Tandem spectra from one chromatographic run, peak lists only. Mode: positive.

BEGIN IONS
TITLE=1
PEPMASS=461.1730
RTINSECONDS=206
333.077 999
405.253 576
244.149 567
197.135 480
95.055 462
270.139 445
239.071 410
321.807 410
443.191 410
206.088 401
END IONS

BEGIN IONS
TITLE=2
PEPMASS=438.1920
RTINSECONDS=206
324.218 999
292.165 763
281.145 614
112.111 587
198.086 561
189.037 543
333.091 517
402.199 517
339.162 464
367.242 447
END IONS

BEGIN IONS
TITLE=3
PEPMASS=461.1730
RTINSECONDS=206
333.083 999
208.112 619
365.190 586
444.213 388
379.176 375
405.250 375
263.150 369
182.125 356
379.121 356
213.093 336
END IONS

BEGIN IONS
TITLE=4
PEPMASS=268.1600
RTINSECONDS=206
112.113 999
112.120 185
139.072 162
157.083 158
169.139 126
83.086 114
253.068 102
139.080 90
135.089 82
225.083 80
END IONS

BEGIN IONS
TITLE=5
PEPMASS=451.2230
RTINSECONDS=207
407.262 999
408.274 414
451.220 362
173.078 268
390.235 186
434.238 178
292.159 148
347.168 146
272.089 138
273.145 136
END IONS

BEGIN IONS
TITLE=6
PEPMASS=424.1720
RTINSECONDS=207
394.232 999
352.265 823
266.188 620
126.102 537
261.132 537
98.096 500
84.080 492
116.021 477
124.084 454
380.095 439
END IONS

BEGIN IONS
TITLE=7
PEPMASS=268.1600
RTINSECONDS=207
112.113 999
168.104 266
209.129 227
109.099 221
157.088 221
237.158 188
109.073 168
120.084 165
139.073 162
97.065 144
END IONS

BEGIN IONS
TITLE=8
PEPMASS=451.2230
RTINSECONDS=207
407.262 999
352.222 212
151.096 149
379.271 142
209.062 140
274.116 138
186.114 128
280.065 124
394.225 120
208.011 111
END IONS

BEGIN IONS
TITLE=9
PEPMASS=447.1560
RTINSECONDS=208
365.159 999
283.106 876
270.060 845
178.119 799
290.113 706
270.090 676
429.234 630
220.068 615
286.176 615
248.106 599
END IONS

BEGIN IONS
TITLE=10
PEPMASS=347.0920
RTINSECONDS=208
265.128 999
271.100 915
312.278 646
132.069 623
176.118 592
192.110 577
249.101 569
264.084 523
199.047 515
330.160 492
END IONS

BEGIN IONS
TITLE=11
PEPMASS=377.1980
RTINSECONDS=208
200.127 999
323.201 547
164.106 368
199.106 211
97.070 197
250.213 197
146.027 171
332.184 171
200.143 171
222.126 155
END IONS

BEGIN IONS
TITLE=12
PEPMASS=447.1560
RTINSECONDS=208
430.272 999
349.235 988
419.026 948
411.208 896
340.169 856
199.077 698
305.152 698
407.021 645
114.089 592
375.018 540
END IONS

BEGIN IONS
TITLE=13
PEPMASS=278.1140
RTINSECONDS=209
201.047 999
112.112 378
260.141 64
178.062 30
83.088 26
144.064 23
173.051 23
113.118 22
138.051 21
171.049 21
END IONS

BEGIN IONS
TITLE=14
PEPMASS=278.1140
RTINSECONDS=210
201.047 999
112.112 345
222.080 40
197.132 40
232.176 40
83.087 35
173.052 33
260.142 28
111.089 27
120.080 26
END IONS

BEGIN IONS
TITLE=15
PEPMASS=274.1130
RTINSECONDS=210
119.050 999
150.093 427
91.056 239
107.048 137
107.055 112
151.097 49
120.051 44
256.134 39
257.140 33
133.035 30
END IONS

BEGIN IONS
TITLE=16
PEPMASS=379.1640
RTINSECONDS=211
261.113 999
379.168 676
205.022 566
248.172 477
361.220 375
320.168 353
361.205 345
335.192 308
171.073 303
110.104 301
END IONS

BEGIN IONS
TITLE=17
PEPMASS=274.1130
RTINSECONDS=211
119.049 999
150.092 398
107.050 256
91.055 166
151.096 48
192.123 34
225.105 33
120.051 32
91.063 27
200.056 24
END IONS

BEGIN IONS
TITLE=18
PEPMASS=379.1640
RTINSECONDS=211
100.113 999
298.091 822
247.167 806
197.877 790
107.068 758
191.120 758
299.150 758
281.121 677
247.119 645
280.088 629
END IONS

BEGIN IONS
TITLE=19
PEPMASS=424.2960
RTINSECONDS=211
352.258 999
394.228 466
323.236 378
353.260 354
294.204 319
269.192 214
362.259 172
324.134 147
184.103 142
387.078 139
END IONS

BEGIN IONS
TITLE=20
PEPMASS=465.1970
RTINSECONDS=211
465.196 999
394.240 791
394.225 685
437.287 637
367.113 631
333.187 537
406.243 474
298.115 466
265.158 430
447.187 423
END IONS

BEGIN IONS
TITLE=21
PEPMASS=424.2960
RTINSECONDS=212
352.258 999
294.208 612
394.234 609
323.229 289
323.248 177
395.301 134
353.261 121
380.188 116
322.243 98
352.286 94
END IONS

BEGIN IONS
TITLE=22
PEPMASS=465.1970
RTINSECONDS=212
263.097 999
430.208 730
266.187 704
152.066 666
412.201 653
366.158 614
293.686 576
406.113 576
324.146 564
349.199 564
END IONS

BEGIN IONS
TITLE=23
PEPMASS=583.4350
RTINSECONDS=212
436.533 999
540.326 629
306.138 610
421.171 605
321.186 536
517.700 490
305.187 463
408.215 453
566.426 416
456.204 398
END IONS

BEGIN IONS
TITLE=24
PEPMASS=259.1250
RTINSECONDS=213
114.091 999
178.088 507
244.122 308
161.089 289
116.106 234
107.052 163
79.058 161
242.112 148
116.114 144
112.080 142
END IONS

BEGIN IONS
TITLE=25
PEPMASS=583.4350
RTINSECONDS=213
127.062 999
445.145 888
461.065 832
248.128 749
330.144 693
566.449 693
393.309 638
529.263 624
567.420 596
577.590 583
END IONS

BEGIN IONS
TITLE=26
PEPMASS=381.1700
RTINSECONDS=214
112.118 999
335.147 927
335.134 786
263.120 757
270.170 721
301.136 670
291.090 628
114.100 608
275.060 546
300.199 532
END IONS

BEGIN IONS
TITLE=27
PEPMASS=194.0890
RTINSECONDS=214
95.024 999
165.075 246
177.102 211
152.067 207
91.055 181
83.091 167
165.068 140
135.048 132
119.040 113
107.046 103
END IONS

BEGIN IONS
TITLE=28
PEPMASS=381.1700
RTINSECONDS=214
381.166 999
253.151 711
247.088 466
159.075 432
335.141 398
364.124 377
157.103 364
248.049 350
314.126 343
323.089 343
END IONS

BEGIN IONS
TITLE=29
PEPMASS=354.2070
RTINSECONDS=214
114.091 999
196.143 309
302.115 258
182.150 249
112.112 201
135.094 195
326.243 183
272.057 177
224.122 174
275.090 171
END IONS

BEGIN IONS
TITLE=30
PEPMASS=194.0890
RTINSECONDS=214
95.026 999
135.043 271
165.072 210
137.103 177
176.063 140
150.125 125
79.054 123
167.090 117
152.061 110
184.050 110
END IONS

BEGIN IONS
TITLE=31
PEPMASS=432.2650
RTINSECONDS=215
378.274 999
378.286 331
178.122 179
379.291 120
178.133 117
379.276 103
125.104 73
378.303 67
195.163 66
283.224 60
END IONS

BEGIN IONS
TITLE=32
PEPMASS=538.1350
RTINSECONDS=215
140.034 999
122.024 988
432.136 218
281.156 179
508.335 175
123.024 160
304.081 134
94.031 129
426.680 126
393.186 108
END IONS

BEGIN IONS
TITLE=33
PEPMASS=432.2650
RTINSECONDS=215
378.276 999
178.122 279
379.276 271
378.295 156
195.150 109
379.299 109
292.201 77
288.158 74
336.181 62
259.139 61
END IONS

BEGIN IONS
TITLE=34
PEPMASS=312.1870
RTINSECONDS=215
112.113 999
226.078 584
112.124 436
112.095 222
230.098 191
113.123 179
140.114 173
94.071 162
214.129 162
188.070 147
END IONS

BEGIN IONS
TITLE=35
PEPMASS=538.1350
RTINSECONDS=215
122.028 999
140.042 808
140.032 734
508.342 665
122.021 542
508.367 439
373.130 371
351.142 350
132.067 311
521.264 307
END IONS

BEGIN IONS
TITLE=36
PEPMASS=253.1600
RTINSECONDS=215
153.102 999
125.109 548
181.170 249
99.093 248
154.109 191
181.163 154
171.111 142
167.088 115
155.975 109
82.065 95
END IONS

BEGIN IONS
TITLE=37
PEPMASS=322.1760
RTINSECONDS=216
229.083 999
233.071 926
241.115 713
211.077 620
167.084 595
229.093 537
240.123 535
263.144 521
95.048 498
211.068 476
END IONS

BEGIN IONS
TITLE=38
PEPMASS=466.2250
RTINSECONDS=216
406.232 999
422.185 443
207.076 417
114.089 405
352.224 398
337.208 392
417.114 392
394.232 353
407.254 329
354.245 327
END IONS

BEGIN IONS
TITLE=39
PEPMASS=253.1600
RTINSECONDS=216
153.103 999
125.106 483
181.169 370
99.096 199
181.178 185
179.124 179
84.961 150
171.112 136
99.089 112
154.094 107
END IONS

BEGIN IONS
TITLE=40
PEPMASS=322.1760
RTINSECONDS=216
167.086 999
211.089 738
229.087 560
305.192 513
304.150 382
241.116 295
222.119 267
115.059 261
251.175 256
223.106 243
END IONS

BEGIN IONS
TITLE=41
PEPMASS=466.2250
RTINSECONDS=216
114.097 999
466.218 425
448.210 405
136.119 387
203.087 326
306.182 320
352.227 304
114.091 300
365.217 276
422.118 276
END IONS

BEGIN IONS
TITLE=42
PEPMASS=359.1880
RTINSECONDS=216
100.076 999
214.146 688
114.090 634
114.096 518
115.100 270
214.136 161
260.110 109
328.210 109
180.135 102
112.122 100
END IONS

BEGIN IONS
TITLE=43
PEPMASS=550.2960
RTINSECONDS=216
281.143 999
374.257 742
494.655 742
394.243 731
174.036 710
491.287 710
506.255 710
521.227 669
393.249 649
244.155 587
END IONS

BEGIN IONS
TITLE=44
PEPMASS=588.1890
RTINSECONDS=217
301.080 999
288.143 899
288.157 727
301.067 624
144.106 610
161.112 452
552.213 352
165.064 284
543.259 278
157.014 268
END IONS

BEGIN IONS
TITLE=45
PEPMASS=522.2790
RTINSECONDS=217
311.092 999
288.146 779
464.229 735
239.111 705
423.161 691
336.124 631
487.160 617
382.173 573
420.176 573
311.108 558
END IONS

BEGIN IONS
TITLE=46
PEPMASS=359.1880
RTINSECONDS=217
114.091 999
100.074 317
100.080 240
214.141 197
214.153 161
114.100 157
233.127 155
278.183 149
133.127 132
100.068 129
END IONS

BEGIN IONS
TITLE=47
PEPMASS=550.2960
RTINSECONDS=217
429.127 999
393.245 988
112.114 776
394.227 776
281.142 764
268.166 752
280.173 752
361.128 752
386.215 600
325.155 584
END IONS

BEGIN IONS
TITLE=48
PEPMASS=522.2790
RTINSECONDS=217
522.277 999
270.134 236
471.155 191
421.195 184
293.074 146
479.277 137
465.098 133
422.215 130
423.157 130
477.206 130
END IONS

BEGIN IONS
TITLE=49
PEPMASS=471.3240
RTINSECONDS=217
358.272 999
453.350 563
114.093 436
100.113 341
454.335 311
184.136 279
228.173 270
207.091 207
185.097 205
413.131 198
END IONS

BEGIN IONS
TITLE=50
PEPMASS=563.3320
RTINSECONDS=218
331.169 999
378.164 999
518.341 951
207.149 895
255.068 861
454.056 826
402.979 792
546.279 689
518.323 684
192.045 672
END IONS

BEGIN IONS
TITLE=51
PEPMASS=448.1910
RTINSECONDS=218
157.049 999
430.210 692
214.147 548
115.040 428
85.032 237
364.149 230
147.110 215
215.062 215
184.073 206
105.117 174
END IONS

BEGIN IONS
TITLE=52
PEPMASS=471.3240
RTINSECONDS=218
358.269 999
453.336 691
454.339 538
114.089 358
100.110 294
454.321 287
359.272 218
453.363 216
114.095 178
322.253 175
END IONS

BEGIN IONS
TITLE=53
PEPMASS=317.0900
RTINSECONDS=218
122.088 999
201.080 677
190.102 574
183.111 477
170.105 471
219.054 408
235.116 309
139.093 290
219.042 275
122.055 271
END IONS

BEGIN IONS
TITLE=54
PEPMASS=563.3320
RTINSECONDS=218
214.157 999
518.345 915
393.211 629
218.100 594
506.331 545
81.074 377
546.286 377
522.896 363
94.064 321
520.302 314
END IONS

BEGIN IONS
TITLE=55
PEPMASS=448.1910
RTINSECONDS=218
157.050 999
430.207 364
214.145 277
448.190 224
115.038 192
85.031 139
158.033 119
97.033 101
306.194 101
431.204 88
END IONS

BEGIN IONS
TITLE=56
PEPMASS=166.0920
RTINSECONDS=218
109.052 999
84.960 504
84.968 223
121.089 209
80.055 206
103.017 98
152.060 87
79.054 77
121.028 66
140.054 66
END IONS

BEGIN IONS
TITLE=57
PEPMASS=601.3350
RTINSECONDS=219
230.118 999
230.127 342
107.049 192
372.245 175
549.371 134
320.207 132
457.838 122
225.092 105
337.208 104
340.258 101
END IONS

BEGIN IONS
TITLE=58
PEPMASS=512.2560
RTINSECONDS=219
270.137 999
232.150 873
285.071 815
214.144 802
306.175 736
396.209 723
288.158 605
394.107 591
298.147 578
213.147 539
END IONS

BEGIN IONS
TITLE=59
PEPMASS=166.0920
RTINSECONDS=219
84.960 999
109.057 520
80.053 223
109.051 220
152.063 184
79.055 139
110.056 124
83.980 114
122.064 96
108.058 94
END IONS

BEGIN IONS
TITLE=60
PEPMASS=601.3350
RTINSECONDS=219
230.119 999
372.256 315
430.160 248
231.119 220
584.169 186
250.151 165
601.336 148
584.265 127
549.360 113
107.049 98
END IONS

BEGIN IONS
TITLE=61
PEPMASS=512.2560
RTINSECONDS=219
232.156 999
355.234 840
242.147 772
288.155 672
381.216 613
464.234 579
316.127 557
283.168 534
395.228 522
477.053 522
END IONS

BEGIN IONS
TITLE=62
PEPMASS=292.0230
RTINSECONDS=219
166.052 999
136.047 799
138.058 257
136.039 196
100.113 174
148.126 138
276.037 124
249.138 122
193.106 120
134.036 111
END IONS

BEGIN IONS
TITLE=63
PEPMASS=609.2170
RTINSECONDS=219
591.293 999
568.153 852
592.196 768
592.311 757
110.066 673
340.185 610
439.209 557
592.239 557
216.062 547
177.059 547
END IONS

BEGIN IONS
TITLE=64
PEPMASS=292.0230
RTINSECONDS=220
166.054 999
136.049 964
136.040 573
138.058 328
154.058 319
100.118 272
133.079 239
166.062 237
114.091 214
129.071 211
END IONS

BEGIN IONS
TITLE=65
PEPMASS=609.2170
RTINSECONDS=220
268.136 999
216.077 974
503.169 629
439.065 604
483.390 604
592.410 579
467.333 543
438.969 518
568.212 518
592.287 518
END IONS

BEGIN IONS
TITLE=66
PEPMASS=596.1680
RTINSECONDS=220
425.102 999
216.063 929
258.153 312
258.144 243
479.151 150
403.116 148
578.331 129
393.224 123
412.946 121
517.184 114
END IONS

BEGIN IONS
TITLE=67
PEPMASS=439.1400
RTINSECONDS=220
322.250 999
340.262 805
366.204 231
220.097 172
186.098 170
408.305 158
209.171 150
422.228 123
153.093 115
220.962 105
END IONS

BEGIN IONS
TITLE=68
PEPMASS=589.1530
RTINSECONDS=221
419.087 999
401.211 214
504.145 190
125.085 186
241.089 148
407.205 137
505.133 123
396.170 108
321.244 106
420.104 101
END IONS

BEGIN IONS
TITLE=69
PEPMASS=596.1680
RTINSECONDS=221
425.104 999
425.084 843
258.151 778
411.048 389
258.122 370
426.153 350
579.285 298
171.117 292
340.255 284
382.114 259
END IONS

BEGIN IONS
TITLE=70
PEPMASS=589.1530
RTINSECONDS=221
419.080 999
377.232 455
535.252 434
419.095 427
506.388 348
268.109 334
134.050 320
403.113 320
162.088 313
572.207 306
END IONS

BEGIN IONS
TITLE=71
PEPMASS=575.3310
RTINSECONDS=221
481.266 999
557.245 989
444.216 756
442.725 659
285.104 637
557.223 605
340.137 604
297.086 517
70.068 472
338.094 451
END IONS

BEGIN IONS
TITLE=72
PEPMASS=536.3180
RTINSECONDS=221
506.331 999
507.341 265
464.208 45
292.169 32
359.094 29
321.148 28
518.260 25
287.225 24
464.316 24
98.047 23
END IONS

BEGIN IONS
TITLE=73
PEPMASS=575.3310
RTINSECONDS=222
271.120 999
341.650 601
532.306 457
558.206 415
183.159 398
481.255 381
329.215 372
433.259 356
187.056 347
148.063 339
END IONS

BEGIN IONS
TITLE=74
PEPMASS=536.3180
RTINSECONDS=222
506.331 999
507.340 206
507.324 85
430.289 64
374.257 36
376.136 35
342.667 29
261.146 28
263.141 27
421.164 27
END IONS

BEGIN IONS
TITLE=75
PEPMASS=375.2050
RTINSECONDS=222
270.147 999
143.087 774
250.123 746
128.069 673
250.106 673
108.083 578
358.202 526
173.075 515
293.224 515
135.078 505
END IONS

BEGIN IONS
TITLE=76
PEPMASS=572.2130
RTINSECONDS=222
554.219 999
536.224 314
244.155 300
554.255 157
226.149 140
222.087 130
366.045 118
392.173 105
551.316 100
244.166 88
END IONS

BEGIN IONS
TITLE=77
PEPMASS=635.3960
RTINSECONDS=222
153.107 999
566.690 857
393.260 758
338.085 593
497.123 582
359.193 516
491.311 516
180.058 483
495.303 472
574.344 461
END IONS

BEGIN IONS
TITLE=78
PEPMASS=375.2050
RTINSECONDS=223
261.083 999
283.073 968
228.114 803
218.060 762
232.081 731
232.132 701
257.111 649
182.164 639
224.105 631
203.129 556
END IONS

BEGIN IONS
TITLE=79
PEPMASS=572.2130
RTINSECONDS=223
554.223 999
244.154 247
555.243 210
536.205 191
128.076 111
392.176 97
208.134 87
572.220 86
262.178 70
536.229 69
END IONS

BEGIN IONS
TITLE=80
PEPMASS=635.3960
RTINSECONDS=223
635.405 999
281.131 46
563.264 45
618.392 42
215.146 41
177.111 40
600.270 40
619.424 40
591.090 38
343.119 36
END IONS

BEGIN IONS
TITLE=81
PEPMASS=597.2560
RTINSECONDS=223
517.218 999
353.167 778
466.284 687
165.143 641
355.224 641
112.084 625
579.150 610
512.095 579
517.231 523
310.116 503
END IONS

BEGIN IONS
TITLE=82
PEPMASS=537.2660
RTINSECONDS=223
363.102 999
454.930 927
267.142 898
210.192 883
520.224 883
507.338 860
507.319 819
410.234 796
84.087 782
338.095 724
END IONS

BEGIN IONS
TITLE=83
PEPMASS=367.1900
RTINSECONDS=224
244.155 999
207.187 967
232.072 583
239.173 550
179.136 539
287.184 464
244.167 451
262.163 437
159.150 384
201.096 378
END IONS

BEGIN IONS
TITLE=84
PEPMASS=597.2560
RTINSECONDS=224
448.312 999
277.117 873
327.213 670
430.182 619
198.118 569
470.376 544
321.068 506
365.108 506
581.122 506
352.659 481
END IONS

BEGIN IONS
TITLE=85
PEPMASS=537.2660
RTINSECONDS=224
507.340 999
283.134 316
440.173 251
408.935 188
493.302 162
242.139 153
203.173 140
268.114 140
349.260 140
282.180 124
END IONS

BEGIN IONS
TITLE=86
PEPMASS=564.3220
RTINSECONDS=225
520.360 999
520.335 784
367.114 552
324.240 300
452.209 259
547.105 244
269.107 236
228.158 206
547.335 203
504.244 169
END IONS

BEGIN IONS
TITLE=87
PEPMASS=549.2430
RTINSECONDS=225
406.240 999
532.317 963
495.286 799
281.172 777
195.142 635
223.120 514
226.137 514
141.983 503
255.068 491
321.142 481
END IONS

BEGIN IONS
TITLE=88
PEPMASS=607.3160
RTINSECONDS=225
607.320 999
323.129 359
589.289 325
206.116 286
381.144 280
564.345 280
565.226 269
271.062 252
135.052 241
181.059 207
END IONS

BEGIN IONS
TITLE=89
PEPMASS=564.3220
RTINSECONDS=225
520.352 999
521.355 368
269.030 266
420.265 234
130.053 224
505.263 201
532.147 174
323.139 155
493.357 135
261.113 122
END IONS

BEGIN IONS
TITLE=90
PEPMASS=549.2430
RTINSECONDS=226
255.067 999
406.234 882
326.147 823
129.113 764
399.151 705
434.466 693
124.080 670
284.172 658
121.034 635
186.119 563
END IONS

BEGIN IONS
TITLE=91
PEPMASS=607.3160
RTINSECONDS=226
568.089 999
590.225 762
496.205 745
271.052 728
271.066 713
564.346 685
566.208 677
250.088 660
379.129 626
543.727 626
END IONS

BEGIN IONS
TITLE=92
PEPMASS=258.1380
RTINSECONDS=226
84.081 999
144.101 613
144.111 297
107.050 158
135.054 88
67.059 70
226.137 65
213.090 51
149.000 47
114.094 45
END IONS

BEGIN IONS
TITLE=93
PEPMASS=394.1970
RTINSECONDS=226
280.206 999
280.192 998
294.173 397
265.151 329
232.109 279
350.166 276
202.134 273
112.112 257
202.122 240
312.183 240
END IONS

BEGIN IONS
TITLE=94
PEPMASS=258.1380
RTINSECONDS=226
84.081 999
144.103 488
163.084 89
135.043 87
135.082 75
121.067 64
212.105 53
258.134 50
159.074 47
114.093 45
END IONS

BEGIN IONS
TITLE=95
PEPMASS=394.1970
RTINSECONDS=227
280.204 999
281.201 74
182.086 64
248.131 64
244.152 63
377.208 59
113.118 57
163.046 52
127.076 51
365.263 51
END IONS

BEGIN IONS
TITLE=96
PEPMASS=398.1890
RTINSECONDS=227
244.153 999
119.048 455
137.062 224
112.113 192
178.057 123
114.092 107
98.065 106
241.057 105
226.143 100
242.148 98
END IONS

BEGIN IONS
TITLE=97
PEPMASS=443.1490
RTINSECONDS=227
210.151 999
227.177 789
295.099 693
235.075 613
305.157 578
400.344 494
114.093 470
316.234 433
205.066 400
262.090 400
END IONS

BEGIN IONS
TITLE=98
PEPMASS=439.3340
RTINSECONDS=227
340.260 999
322.246 571
244.153 233
322.259 167
341.269 132
196.095 99
185.081 94
363.106 92
226.142 82
210.105 72
END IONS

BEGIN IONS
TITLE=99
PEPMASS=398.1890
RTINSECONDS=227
244.155 999
119.051 575
398.193 263
91.056 210
380.258 187
137.058 181
70.069 177
317.116 167
195.108 166
111.055 165
END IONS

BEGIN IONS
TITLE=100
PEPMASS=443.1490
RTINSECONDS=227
210.154 999
103.043 657
224.136 490
114.091 462
344.206 409
271.180 400
228.160 390
210.145 350
112.089 319
114.102 319
END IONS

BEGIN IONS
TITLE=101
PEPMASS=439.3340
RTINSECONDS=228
340.264 999
322.258 455
322.246 315
323.254 178
226.160 135
341.278 126
244.155 112
213.197 102
177.067 83
422.210 75
END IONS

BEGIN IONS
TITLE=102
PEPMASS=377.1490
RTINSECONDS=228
319.175 999
250.134 261
258.139 233
118.068 200
290.181 179
320.171 179
211.095 162
315.177 160
152.061 149
319.114 146
END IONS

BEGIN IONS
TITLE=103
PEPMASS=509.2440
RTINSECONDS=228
465.950 999
343.095 985
335.153 838
311.183 793
484.114 793
284.106 705
352.199 676
398.168 646
294.116 617
266.136 573
END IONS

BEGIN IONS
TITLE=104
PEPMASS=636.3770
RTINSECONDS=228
636.381 999
395.723 167
261.138 139
350.149 125
460.216 119
285.091 111
293.172 111
547.257 108
100.040 105
365.104 100
END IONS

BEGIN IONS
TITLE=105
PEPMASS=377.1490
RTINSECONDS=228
319.169 999
229.176 333
306.152 277
161.920 212
197.135 180
168.066 170
295.095 166
317.204 163
333.109 160
249.092 156
END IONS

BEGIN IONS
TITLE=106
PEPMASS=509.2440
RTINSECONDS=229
492.175 999
509.237 754
492.255 649
463.157 621
352.159 525
170.112 389
428.224 384
181.144 361
492.228 299
270.053 254
END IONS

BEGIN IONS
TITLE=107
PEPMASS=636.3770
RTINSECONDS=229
636.374 999
360.117 232
460.207 199
561.779 196
155.073 178
414.032 170
491.224 170
256.214 163
258.106 163
341.933 156
END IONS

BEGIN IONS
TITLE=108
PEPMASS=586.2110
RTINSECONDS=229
586.217 999
288.143 312
398.785 192
115.047 153
86.096 148
261.992 148
334.201 142
375.135 140
439.230 112
112.111 110
END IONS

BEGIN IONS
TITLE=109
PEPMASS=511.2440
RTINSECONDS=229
494.204 999
368.739 468
376.391 440
214.136 391
438.063 377
225.063 321
149.023 286
332.193 272
142.089 265
302.113 265
END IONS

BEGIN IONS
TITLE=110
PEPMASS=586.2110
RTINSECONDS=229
248.164 999
346.121 985
395.107 930
528.105 848
401.670 821
128.068 657
344.123 643
419.136 643
489.178 643
425.178 615
END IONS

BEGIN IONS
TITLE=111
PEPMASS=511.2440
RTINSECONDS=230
511.237 999
494.207 555
177.118 500
363.266 484
173.133 420
429.117 373
409.190 357
494.270 349
232.161 335
336.218 333
END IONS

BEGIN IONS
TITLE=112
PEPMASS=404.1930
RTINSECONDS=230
368.201 999
386.213 921
208.135 774
368.218 567
126.053 508
386.234 461
112.114 437
275.136 309
275.105 287
144.067 280
END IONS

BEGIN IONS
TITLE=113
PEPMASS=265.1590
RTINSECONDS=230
183.115 999
247.184 777
165.103 720
159.085 182
139.050 151
209.177 151
69.043 140
248.183 125
123.055 119
124.117 115
END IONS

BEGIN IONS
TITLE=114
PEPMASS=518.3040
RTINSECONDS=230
465.324 999
288.150 972
465.202 957
358.275 930
464.325 777
156.077 652
389.182 652
271.061 597
257.201 541
363.175 541
END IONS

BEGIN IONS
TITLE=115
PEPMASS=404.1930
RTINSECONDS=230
386.212 999
368.202 617
386.227 525
275.110 462
208.135 390
369.206 309
126.061 290
356.115 260
240.945 252
126.051 243
END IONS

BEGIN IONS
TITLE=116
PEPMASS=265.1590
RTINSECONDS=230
183.115 999
247.181 855
165.103 821
194.155 140
165.114 138
171.062 131
104.062 129
205.994 122
69.046 117
247.197 115
END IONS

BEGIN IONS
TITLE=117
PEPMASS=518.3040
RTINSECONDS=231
420.184 999
243.118 829
114.097 804
365.209 796
192.107 659
297.220 627
184.134 542
475.283 510
276.172 489
473.178 457
END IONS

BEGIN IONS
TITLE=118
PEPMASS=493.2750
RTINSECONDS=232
379.267 999
380.267 85
380.282 71
321.195 38
379.298 33
100.119 28
END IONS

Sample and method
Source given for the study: cover crops
Preparation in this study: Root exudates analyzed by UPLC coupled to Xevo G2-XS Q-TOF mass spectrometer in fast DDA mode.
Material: root exudate
Data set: CoverCrop RootExudates LCMS/MS DDA
Accession: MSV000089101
